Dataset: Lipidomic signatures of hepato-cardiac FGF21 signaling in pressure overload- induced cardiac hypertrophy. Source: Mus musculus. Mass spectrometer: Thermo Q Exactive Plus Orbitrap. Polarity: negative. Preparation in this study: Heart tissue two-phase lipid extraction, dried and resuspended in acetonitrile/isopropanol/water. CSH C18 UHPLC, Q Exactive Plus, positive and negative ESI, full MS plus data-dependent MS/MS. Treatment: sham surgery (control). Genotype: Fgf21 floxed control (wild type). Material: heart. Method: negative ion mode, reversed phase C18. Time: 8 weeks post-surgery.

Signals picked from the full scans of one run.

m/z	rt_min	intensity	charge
729.637	14.26	1.4e5	-
338.858	14.26	1.3e5	-
784.624	14.26	9.5e4	-
826.625	14.26	9.3e4	-
238.932	14.26	8.0e4	-
794.598	14.27	3.6e5	1
670.592	14.27	2.4e5	-
331.003	14.28	6.5e4	-
296.997	14.28	6.4e4	-
673.052	14.28	6.2e4	-
325.181	14.30	2.5e5	-
337.030	14.30	1.1e5	-
1310.123	14.30	1.1e5	1
1036.772	14.30	1.0e5	1
209.948	14.30	7.5e4	-
279.007	14.30	7.4e4	-
417.018	14.30	6.9e4	-
199.850	14.32	4.3e5	-
192.855	14.32	3.6e5	-
637.590	14.32	3.1e5	1
168.835	14.32	3.0e5	-
161.912	14.32	2.5e5	-
173.881	14.32	2.4e5	-
746.616	14.32	1.9e5	-
172.829	14.32	1.8e5	-
153.867	14.32	1.7e5	-
1012.876	14.32	1.6e5	-
258.901	14.32	1.6e5	-
581.527	14.32	1.5e5	-
163.839	14.32	1.5e5	-
224.871	14.32	1.4e5	-
253.119	14.32	1.4e5	-
710.632	14.32	1.4e5	-
218.875	14.32	1.3e5	-
165.836	14.32	1.3e5	-
874.692	14.32	1.3e5	1
848.676	14.32	1.3e5	-
172.831	14.32	1.2e5	-
201.847	14.32	1.2e5	-
473.283	14.32	1.1e5	-
229.009	14.32	1.0e5	-
174.828	14.32	9.0e4	-
152.910	14.32	7.8e4	-
177.908	14.32	7.3e4	-
230.988	14.32	6.7e4	-
220.873	14.32	6.6e4	-
247.109	14.32	6.6e4	-
399.010	14.32	6.5e4	-
170.832	14.34	4.9e5	-
219.875	14.34	4.7e5	-
1054.786	14.34	2.2e5	1
199.848	14.34	2.2e5	-
706.636	14.34	2.0e5	-
222.874	14.34	1.9e5	-
218.877	14.34	1.8e5	-
249.892	14.34	1.7e5	-
195.810	14.34	1.6e5	-
279.172	14.34	1.3e5	-
713.622	14.34	1.3e5	-
351.009	14.34	1.3e5	-
433.012	14.34	1.1e5	-
204.989	14.34	1.0e5	-
212.997	14.34	9.7e4	-
247.899	14.34	9.5e4	-
224.998	14.34	9.3e4	-
219.832	14.34	9.2e4	-
487.021	14.34	9.1e4	-
155.864	14.34	9.0e4	-
308.998	14.34	9.0e4	-
212.910	14.34	8.7e4	-
367.004	14.34	8.6e4	-
483.046	14.34	8.3e4	-
579.028	14.34	8.3e4	-
519.027	14.34	8.3e4	-
445.012	14.34	8.3e4	-
1035.766	14.34	8.1e4	-
207.113	14.34	7.4e4	-
543.047	14.34	7.4e4	-
410.163	14.34	7.3e4	-
445.032	14.34	7.1e4	-
267.006	14.34	6.9e4	-
515.052	14.34	6.9e4	-
589.032	14.34	6.8e4	-
607.060	14.34	6.8e4	-
453.019	14.34	6.7e4	-
635.055	14.34	6.6e4	-
605.044	14.34	6.6e4	-
605.064	14.34	6.5e4	-
358.996	14.34	6.4e4	-
647.053	14.34	6.3e4	-
214.098	14.34	6.3e4	-
663.048	14.34	6.2e4	-
202.856	14.34	6.2e4	-
451.003	14.34	6.1e4	-
563.033	14.34	6.1e4	-
553.051	14.34	6.1e4	-
629.025	14.34	6.1e4	-
255.026	14.34	6.1e4	-
176.858	14.36	2.2e5	-
197.906	14.36	1.0e5	-
447.028	14.36	9.6e4	-
332.999	14.36	8.9e4	-
415.022	14.36	8.7e4	-
307.002	14.36	8.1e4	-
515.015	14.36	7.9e4	-
451.039	14.36	7.9e4	-
565.049	14.36	7.3e4	-
527.035	14.36	6.7e4	-
341.004	14.37	1.1e5	-
497.025	14.37	9.5e4	-
435.028	14.37	7.1e4	-
509.024	14.37	7.0e4	-
284.997	14.37	6.3e4	-
429.037	14.37	6.1e4	-
197.807	14.38	1.8e5	-
339.009	14.38	1.1e5	-
501.037	14.38	8.9e4	-
202.993	14.38	8.2e4	-
289.012	14.38	8.1e4	-
200.850	14.38	7.3e4	-
403.022	14.38	6.9e4	-
246.895	14.39	2.0e5	-
199.804	14.39	9.2e4	-
353.005	14.39	8.7e4	-
551.034	14.39	7.9e4	-
224.995	14.39	7.6e4	-
335.014	14.39	6.7e4	-
210.848	14.40	2.2e5	-
597.019	14.40	6.6e4	-
391.002	14.42	6.4e4	-
233.930	14.43	1.3e5	-
887.724	14.43	8.0e4	-
890.687	14.44	9.4e4	-
533.043	14.44	7.6e4	-
248.826	14.46	2.3e5	-
795.481	14.46	9.6e4	2
1004.771	14.46	8.6e4	-
779.600	14.47	2.0e5	1
916.703	14.47	1.2e5	1
317.004	14.48	6.1e4	-
335.014	14.50	6.2e4	-
240.825	14.51	3.3e5	-
219.878	14.51	1.7e5	-
246.895	14.51	1.2e5	-
726.663	14.53	1.5e5	-
177.888	14.53	7.8e4	-
245.004	14.53	7.3e4	-
843.594	14.53	7.1e4	-
828.651	14.54	1.6e5	-
206.972	14.54	1.3e5	-
175.888	14.54	1.0e5	-
232.930	14.54	6.8e4	-
808.614	14.55	3.1e5	1
684.607	14.55	1.9e5	-
268.986	14.55	6.6e4	-
1012.776	14.56	2.1e5	1
312.168	14.56	6.5e4	-
224.998	14.57	6.5e4	-
1493.951	14.60	2.2e5	1
274.996	14.64	6.6e4	-
771.480	14.65	1.3e5	2
475.022	14.65	6.4e4	-
539.035	14.66	7.5e4	-
581.527	14.69	1.6e5	1
179.856	14.71	3.8e5	-
181.856	14.71	2.2e5	-
633.038	14.71	6.6e4	-
171.884	14.72	4.5e5	-
794.623	14.72	4.4e5	1
214.851	14.72	3.7e5	-
180.855	14.72	3.7e5	-
204.878	14.72	3.7e5	-
170.832	14.72	3.6e5	-
205.877	14.72	3.6e5	-
211.849	14.72	3.5e5	-
214.846	14.72	3.4e5	-
208.849	14.72	3.1e5	-
192.855	14.72	3.0e5	-
161.912	14.72	2.7e5	-
1056.802	14.72	2.7e5	1
168.835	14.72	2.6e5	-
219.875	14.72	2.4e5	-
195.854	14.72	2.3e5	-
150.888	14.72	2.3e5	-
199.850	14.72	2.2e5	-
184.858	14.72	2.2e5	-
206.878	14.72	2.1e5	-
209.880	14.72	2.0e5	-
212.845	14.72	2.0e5	-
203.877	14.72	2.0e5	-
211.846	14.72	1.9e5	-
178.855	14.72	1.9e5	-
243.953	14.72	1.7e5	-
163.839	14.72	1.7e5	-
165.836	14.72	1.6e5	-
696.652	14.72	1.5e5	-
235.109	14.72	1.3e5	-
153.867	14.72	1.3e5	-
239.868	14.72	1.3e5	-
216.848	14.72	1.3e5	-
